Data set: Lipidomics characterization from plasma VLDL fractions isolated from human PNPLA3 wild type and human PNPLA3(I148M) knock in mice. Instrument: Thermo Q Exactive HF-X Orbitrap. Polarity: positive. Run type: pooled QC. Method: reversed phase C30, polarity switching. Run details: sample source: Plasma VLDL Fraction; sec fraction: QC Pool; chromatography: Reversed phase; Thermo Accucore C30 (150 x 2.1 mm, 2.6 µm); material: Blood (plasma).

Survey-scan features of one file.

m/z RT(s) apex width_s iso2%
287.2730 1367 2.9e6 6 -
680.6340 1367 2.7e6 7 -
537.5060 1367 2.1e6 9 -
916.8692 1367 2.0e6 9 25
680.4806 1367 2.0e6 8 -
593.5675 1367 1.8e6 10 -
1325.2718 1367 1.7e6 5 -
217.1951 1367 1.5e6 4 -
1071.0599 1367 1.3e6 187 -
702.6510 1367 1.2e6 157 -
1319.2349 1369 2.7e6 5 51
666.6019 1370 1.2e6 141 -
838.8229 1371 1.5e6 6 -
890.8547 1373 2.8e6 6 19
934.8797 1376 1.4e6 10 -
369.3515 1381 1.6e7 5 4
1267.2057 1381 1.4e6 5 57
908.8644 1385 1.2e6 7 -
253.0906 1386 7.2e6 403 -
918.8863 1386 1.7e6 9 22
789.6831 1387 2.2e6 243 -
1070.0560 1387 1.4e6 194 -
892.8700 1393 2.4e6 9 25
866.8543 1402 1.4e6 7 -
760.6660 1407 1.2e6 147 -
937.0075 1409 1.7e6 177 -
965.0393 1409 1.6e6 150 -
1021.1031 1413 1.2e6 153 -
993.0712 1436 1.5e6 149 -
723.6014 1439 1.6e7 148 -
773.6882 1439 2.2e6 149 -
724.6047 1463 8.1e6 146 -
721.5856 1465 1.4e6 138 -
343.1725 1473 2.1e6 150 -
704.6352 1481 3.6e6 146 -
725.6081 1481 2.2e6 146 -
408.3084 1482 1.5e6 146 -
1099.0921 1491 1.2e6 185 -
703.6306 1492 8.4e6 176 -
1005.8575 1493 2.4e6 147 -
908.9755 1494 1.6e6 197 -
1006.8609 1510 1.8e6 146 -
271.1514 1514 2.9e6 153 -
707.6064 1516 4.5e6 140 16
202.1298 1517 1.9e6 154 -
225.0957 1518 7.7e6 79 -
303.1173 1518 2.2e6 70 -
206.1036 1518 1.8e6 10 -
355.2815 1518 1.3e6 9 -
239.1113 1519 2.6e7 7 -
201.1346 1519 6.5e6 9 -
209.1017 1519 5.7e6 8 7
327.2502 1519 4.0e6 8 -
208.1193 1519 1.8e6 15 -
281.1970 1519 1.4e6 10 -
215.1503 1519 1.3e6 10 -
251.1114 1519 1.2e6 17 -
217.1295 1520 1.9e7 8 -
203.1138 1520 7.7e6 10 4
253.1657 1520 4.7e6 7 -
213.1345 1520 2.8e6 8 -
273.1667 1520 2.2e6 8 -
371.2766 1520 2.1e6 7 -
267.1813 1520 1.4e6 10 -
241.1658 1520 1.3e6 12 -
267.2177 1520 1.3e6 8 -
239.1500 1521 5.2e6 7 -
315.1772 1521 3.4e6 7 -
331.1721 1521 2.2e6 7 -
353.1542 1521 2.2e6 8 -
223.1183 1521 2.1e6 9 -
227.1501 1521 2.0e6 9 -
211.1916 1521 1.9e6 12 -
229.1294 1521 1.7e6 10 -
253.2021 1521 1.6e6 11 -
255.0852 1521 1.6e6 8 -
285.1667 1521 1.4e6 9 -
225.1346 1522 1.1e7 5 -
211.1191 1522 7.9e6 6 -
237.1709 1522 7.4e6 7 -
223.1553 1522 5.3e6 10 -
341.1929 1522 4.9e6 6 -
226.9513 1522 3.7e6 5 -
325.1614 1522 3.3e6 5 -
209.1397 1522 3.2e6 9 -
205.1448 1522 3.2e6 7 13
299.1823 1522 2.5e6 10 -
325.1978 1522 1.9e6 7 -
337.1597 1522 1.7e6 7 -
367.1701 1522 1.6e6 5 -
237.1345 1522 1.4e6 7 -
329.1929 1522 1.2e6 7 -
323.1449 1522 1.2e6 9 -
211.1553 1523 4.8e7 6 -
223.1916 1523 6.1e6 6 -
207.1604 1523 3.5e6 7 12
339.1772 1523 3.4e6 7 -
251.1501 1523 2.7e6 7 14
251.1864 1523 2.5e6 8 -
353.1929 1523 2.3e6 6 -
327.1772 1523 2.1e6 7 -
311.1821 1523 2.0e6 7 -
345.1880 1523 1.9e6 6 -
281.1718 1523 1.8e6 6 -
323.1823 1523 1.7e6 7 -
337.2343 1523 1.6e6 7 -
215.1139 1523 1.3e6 8 -
221.1396 1524 3.2e6 7 -
252.1442 1524 3.1e6 6 -
207.1241 1524 2.5e6 6 -
235.1552 1524 2.3e6 6 -
240.1453 1524 1.7e6 8 -
254.1610 1524 1.5e6 8 -
365.2406 1524 1.5e6 5 -
339.2136 1524 1.4e6 7 -
227.1865 1524 1.3e6 19 -
293.1717 1524 1.3e6 8 -
265.2133 1524 1.2e6 9 -
209.1761 1524 5.9e7 6 -
323.2187 1524 1.8e6 8 -
331.2601 1524 1.6e6 7 -
238.1661 1524 1.6e6 5 -
230.1237 1524 1.5e6 12 -
255.1562 1525 1.3e6 29 -
255.2178 1528 2.1e6 11 -
243.1563 1528 2.0e6 9 -
235.1301 1530 2.5e6 14 -
239.1866 1531 1.2e7 12 -
267.1926 1531 1.3e6 19 -
241.2021 1532 1.9e6 15 -
297.2031 1532 1.2e6 17 -
225.1709 1537 4.9e7 16 -
245.1719 1540 2.3e6 17 -
227.0702 1547 2.1e6 34 -
208.0394 1549 1.5e6 41 -
211.1165 1549 5.0e6 20 -
